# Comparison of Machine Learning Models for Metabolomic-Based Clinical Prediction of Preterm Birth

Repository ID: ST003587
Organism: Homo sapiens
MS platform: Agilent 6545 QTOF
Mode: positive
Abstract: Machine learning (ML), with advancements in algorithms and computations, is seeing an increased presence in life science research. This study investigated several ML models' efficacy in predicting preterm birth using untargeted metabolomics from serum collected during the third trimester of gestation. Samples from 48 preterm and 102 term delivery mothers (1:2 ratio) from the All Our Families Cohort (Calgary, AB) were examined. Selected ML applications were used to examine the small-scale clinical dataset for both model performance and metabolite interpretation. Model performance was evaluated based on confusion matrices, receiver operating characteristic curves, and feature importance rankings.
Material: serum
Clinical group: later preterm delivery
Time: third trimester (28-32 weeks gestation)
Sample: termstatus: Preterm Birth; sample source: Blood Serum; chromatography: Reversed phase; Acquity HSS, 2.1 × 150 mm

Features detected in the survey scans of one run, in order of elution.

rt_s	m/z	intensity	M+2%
622	119.959	3.4e2	-
623	249.184	4.8e2	-
623	438.297	3.1e2	-
623	224.164	3.1e2	-
623	154.966	2.9e2	-
624	312.362	5.7e2	-
624	548.378	4.7e2	-
624	311.145	3.2e2	-
624	531.351	8.0e2	-
624	365.135	7.0e2	-
624	285.153	6.5e2	-
625	263.198	8.5e2	-
625	489.338	4.1e2	-
625	402.759	4.4e2	-
626	516.853	5.5e2	-
626	781.526	5.2e2	-
626	445.312	5.7e2	-
626	636.404	3.9e2	-
626	247.227	2.8e2	-
626	401.286	1.1e3	-
626	402.258	8.8e2	-
627	92.006	4.4e2	-
628	298.346	4.4e2	-
628	127.072	5.8e2	-
628	289.641	3.7e2	-
628	145.955	2.5e2	-
629	100.076	2.4e2	-
629	311.145	3.9e2	-
629	104.106	3.3e2	-
629	459.293	4.5e2	-
629	224.164	2.6e2	-
630	322.237	1.1e3	-
630	476.320	4.8e2	-
630	221.117	3.0e2	-
630	494.840	5.6e2	-
630	397.197	4.5e2	-
630	70.991	3.4e2	-
632	283.187	3.5e2	-
632	141.958	3.4e2	-
632	154.967	2.8e2	-
633	614.391	5.4e2	-
633	547.380	4.5e2	-
634	611.913	3.1e2	-
635	112.967	3.7e2	-
635	614.892	3.3e2	-
635	737.500	7.1e2	-
636	592.378	6.3e2	-
636	397.197	4.4e2	-
636	154.966	3.1e2	-
636	90.976	3.1e2	-
638	472.827	5.7e2	-
638	317.207	3.2e2	-
638	319.223	2.6e2	-
638	475.806	7.5e2	-
638	589.900	4.2e2	-
638	130.160	3.6e2	-
639	236.164	4.1e2	-
639	262.143	6.9e2	-
639	161.096	2.6e2	-
639	421.231	6.0e2	-
639	414.327	2.7e2	-
640	107.966	3.8e2	-
640	128.951	2.5e2	-
640	199.093	7.8e2	-
641	201.976	3.4e2	-
641	145.955	2.7e2	-
641	139.987	2.9e2	-
642	693.473	6.2e2	-
642	567.887	3.8e2	-
642	112.966	3.1e2	-
642	283.224	6.3e2	-
642	320.255	4.9e2	-
642	319.223	2.8e2	-
643	327.250	6.8e2	-
643	119.959	2.6e2	-
644	154.966	3.5e2	-
644	415.301	3.4e2	-
644	570.365	8.0e2	-
644	312.361	2.8e2	-
645	450.814	5.0e2	-
646	371.276	6.5e2	-
646	101.071	3.8e2	-
646	397.197	5.4e2	-
647	224.164	3.4e2	-
648	250.178	3.3e2	-
649	145.985	3.1e2	-
650	548.854	4.6e2	-
650	140.961	3.6e2	-
650	545.875	4.6e2	-
651	145.955	2.4e2	-
651	548.352	8.4e2	-
652	438.287	4.5e2	-
652	414.327	3.3e2	-
653	201.976	3.4e2	-
653	428.801	4.5e2	-
654	431.780	4.0e2	-
654	381.192	3.0e2	-
654	402.263	3.7e2	-
655	140.068	3.9e2	-
655	649.447	4.0e2	-
655	643.412	3.5e2	-
655	311.145	3.3e2	-
655	371.275	2.7e2	-
655	339.157	4.6e2	-
655	349.177	3.8e2	-
656	526.339	8.3e2	-
656	324.216	7.9e2	-
656	327.250	4.5e2	-
656	524.363	2.7e2	-
656	279.158	1.0e3	-
656	579.291	4.5e2	-
657	250.177	3.5e2	-
657	319.223	2.9e2	-
657	149.024	1.0e3	-
657	431.279	7.2e2	-
658	130.159	3.8e2	-
659	523.861	4.0e2	-
659	140.961	3.8e2	-
659	180.138	2.8e2	-
660	254.247	3.6e2	-
660	269.209	3.5e2	-
660	546.487	3.0e2	-
661	621.399	3.7e2	-
661	253.143	3.2e2	-
661	402.263	2.7e2	-
662	92.006	3.4e2	-
663	247.167	2.9e2	-
663	414.326	2.7e2	-
663	501.848	4.2e2	-
663	504.326	8.2e2	-
663	145.985	2.8e2	-
663	100.075	2.7e2	-
664	90.976	2.8e2	-
664	340.393	6.1e2	-
664	795.541	2.7e2	-
664	409.265	4.7e2	-
665	201.976	3.8e2	-
665	327.228	4.0e2	-
666	504.828	4.8e2	-
666	101.949	3.0e2	-
667	180.138	3.5e2	-
667	327.250	5.2e2	-
667	223.987	3.1e2	-
667	599.386	4.2e2	-
667	90.976	2.9e2	-
668	284.227	3.6e2	-
670	139.987	2.9e2	-
671	133.930	3.4e2	-
671	482.313	6.9e2	-
672	80.940	3.2e2	-
672	352.245	4.4e2	-
672	297.240	3.7e2	-
673	577.373	4.8e2	-
673	145.985	3.3e2	-
673	311.145	3.0e2	-
673	380.191	3.9e2	-
673	479.835	3.3e2	-
674	366.207	9.7e2	-
674	595.380	4.0e2	-
675	437.192	3.8e2	-
676	307.187	3.4e2	-
676	130.159	3.6e2	-
677	551.353	3.8e2	-
677	350.180	3.3e2	-
678	385.168	3.3e2	-
678	439.188	5.2e2	-
678	247.166	3.1e2	-
679	507.328	5.8e2	-
679	211.111	3.8e2	-
679	311.145	3.0e2	-
679	463.301	4.5e2	-
679	102.970	3.4e2	-
680	123.964	3.4e2	-
680	226.951	2.6e2	-
680	254.247	2.5e2	-
680	375.250	4.3e2	-
680	555.862	3.3e2	-
681	419.276	5.8e2	-
681	460.300	5.7e2	-
681	384.252	2.9e2	-
681	92.503	4.8e2	-
682	555.360	4.2e2	-
682	392.190	2.9e2	-
682	467.307	3.6e2	-
682	139.987	2.9e2	-
683	145.955	3.0e2	-
684	180.138	3.5e2	-
685	362.179	4.9e2	-
685	247.166	3.4e2	-
685	226.951	3.2e2	-
686	80.940	3.4e2	-
687	327.228	3.3e2	-
688	100.112	9.9e2	-
688	107.966	3.7e2	-
689	250.177	3.3e2	-
689	142.976	2.6e2	-
689	321.239	3.6e2	-
689	130.159	3.4e2	-
690	533.347	3.9e2	-
691	223.987	4.1e2	-
691	180.138	3.8e2	-
691	201.976	3.7e2	-
691	123.964	3.2e2	-
692	140.068	3.6e2	-
692	438.286	3.2e2	-
692	226.951	3.1e2	-
692	311.145	3.2e2	-
693	102.970	2.6e2	-
693	145.955	3.6e2	-
694	100.076	2.7e2	-
694	247.167	2.8e2	-
694	162.906	2.4e2	-
695	89.008	2.7e2	-
695	511.333	4.2e2	-
697	254.247	2.5e2	-
698	80.940	4.1e2	-
698	123.964	3.8e2	-
701	92.006	4.0e2	-
701	145.955	3.5e2	-
702	311.218	4.8e2	-
702	254.247	3.1e2	-
704	92.504	3.4e2	-
705	130.160	4.0e2	-
706	341.265	1.1e3	-
706	385.292	4.0e2	-
706	298.243	3.2e2	-
706	199.169	5.2e2	-
707	332.279	4.8e2	-
707	489.321	2.7e2	-
710	100.076	2.8e2	-
711	130.159	3.3e2	-
711	496.328	3.3e2	-
712	201.976	3.0e2	-
713	311.145	3.2e2	-
714	254.247	3.4e2	-
715	335.150	5.6e2	-
716	460.268	4.5e2	-
717	180.138	3.5e2	-
717	566.621	5.0e2	-
718	466.534	8.9e2	-
718	101.071	4.0e2	-
719	312.258	3.0e2	-
719	378.356	3.5e2	-
719	92.503	3.1e2	-
719	355.281	1.1e3	-
720	100.075	3.0e2	-
720	399.308	3.4e2	-
721	374.302	3.6e2	-
721	564.606	8.6e2	-
722	326.162	3.4e2	-
722	460.362	9.7e2	-
722	140.068	6.0e2	-
722	459.268	6.9e2	-
722	90.976	5.0e2	-
722	250.177	2.9e2	-
723	541.537	8.3e2	-
723	492.548	3.1e2	-
723	266.173	2.7e2	-
723	254.247	2.9e2	-
726	80.940	4.5e2	-
728	240.232	2.8e2	-
730	78.999	3.9e2	-
730	105.953	9.0e2	-
730	282.278	2.8e2	-
731	256.263	4.6e2	-
731	329.246	3.9e2	-
731	441.202	3.6e2	-
732	134.118	1.1e3	-
732	373.209	3.9e2	-
732	385.166	6.8e2	-
733	333.276	3.7e2	-
733	112.018	3.5e2	-
733	92.504	3.2e2	-
734	450.320	3.2e2	-
734	314.268	4.8e2	-
734	352.177	1.0e3	-
734	111.020	6.4e2	-
734	145.985	5.1e2	-
735	354.173	3.6e2	-
735	427.243	3.3e2	-
735	240.232	2.8e2	-
735	311.148	6.2e2	-
736	123.964	4.2e2	-
736	230.248	2.8e2	-
736	294.938	2.8e2	-
737	254.247	3.8e2	-
738	92.503	3.0e2	-
738	78.999	4.1e2	-
739	430.913	3.4e2	-
739	101.071	3.8e2	-
740	520.580	5.2e2	-
740	284.910	4.1e2	-
741	224.164	5.4e2	-
741	121.966	8.2e2	-
741	460.268	6.1e2	-
741	305.246	5.4e2	-
741	349.209	3.6e2	-
741	240.231	2.7e2	-
742	429.153	3.1e2	-
742	294.938	3.1e2	-
743	381.200	3.2e2	-
744	508.580	4.8e2	-
744	130.159	4.8e2	-
744	162.906	2.7e2	-
744	576.331	4.2e2	-
745	243.884	5.7e2	-
745	112.018	3.1e2	-
745	282.278	9.9e2	-
745	118.967	4.3e2	-
745	78.999	3.3e2	-
746	566.621	3.7e2	-
746	140.995	9.2e2	-
746	100.956	5.0e2	-
747	99.969	6.1e2	-
747	75.945	5.4e2	-
747	247.166	4.1e2	-
747	114.956	3.9e2	-
747	142.991	3.6e2	-
748	569.568	2.8e2	-
748	376.318	4.0e2	-
749	90.976	4.3e2	-
749	140.068	9.0e2	-
749	341.159	5.5e2	-
749	266.173	4.1e2	-
749	568.565	7.2e2	-
749	407.149	3.5e2	-
750	463.338	3.3e2	-
751	381.202	4.7e2	-
752	117.960	3.1e2	-
752	383.201	2.9e2	-
753	524.602	5.1e2	-
753	142.991	2.7e2	-
753	145.985	4.0e2	-
754	638.607	4.1e2	-
754	141.982	3.5e2	-
754	254.247	3.3e2	-
754	311.145	3.3e2	-
754	100.956	5.7e2	-
754	284.910	4.7e2	-
754	139.987	7.7e2	-
754	243.884	5.1e2	-
756	376.317	3.8e2	-
756	142.990	3.2e2	-
757	369.427	3.2e2	-
758	350.212	4.9e2	-
758	203.931	3.6e2	-
758	90.976	2.9e2	-
759	548.611	5.3e2	-
761	536.611	4.3e2	-
761	114.956	3.6e2	-
762	80.940	2.8e2	-
764	240.232	2.6e2	-
765	90.976	3.7e2	-
767	80.941	3.0e2	-
767	75.945	2.4e2	-
767	101.071	3.2e2	-
770	274.273	2.6e2	-
771	101.071	3.0e2	-
772	369.297	3.3e2	-
773	491.370	4.3e2	-
773	447.903	2.6e2	-
774	325.271	3.1e2	-
776	460.268	5.0e2	-
776	118.085	3.1e2	-
777	491.369	4.2e2	-
777	424.281	5.1e2	-
777	352.896	3.7e2	-
777	447.902	3.0e2	-
778	561.411	8.3e2	-
778	250.177	6.4e2	-
778	294.938	5.7e2	-
778	476.294	2.7e2	-
778	90.976	9.5e2	-
778	266.172	7.2e2	-
778	107.966	6.2e2	-
778	437.192	5.0e2	-
778	441.297	3.8e2	-
778	607.391	3.6e2	-
778	354.192	3.4e2	-
778	685.434	2.7e2	-
779	585.409	1.1e3	-
779	243.941	9.2e2	-
779	216.923	8.6e2	-
779	409.311	6.4e2	-
779	362.925	3.9e2	-
779	140.068	8.5e2	-
779	586.501	3.0e2	-
781	203.931	3.0e2	-
781	430.912	5.3e2	-
781	379.916	2.9e2	-
783	99.968	3.6e2	-
783	429.404	3.6e2	-
784	80.941	3.0e2	-
784	407.330	2.8e2	-
784	284.909	2.7e2	-
784	447.902	2.6e2	-
784	123.964	3.2e2	-
784	145.985	3.8e2	-
785	282.279	2.4e2	-
786	311.145	2.8e2	-
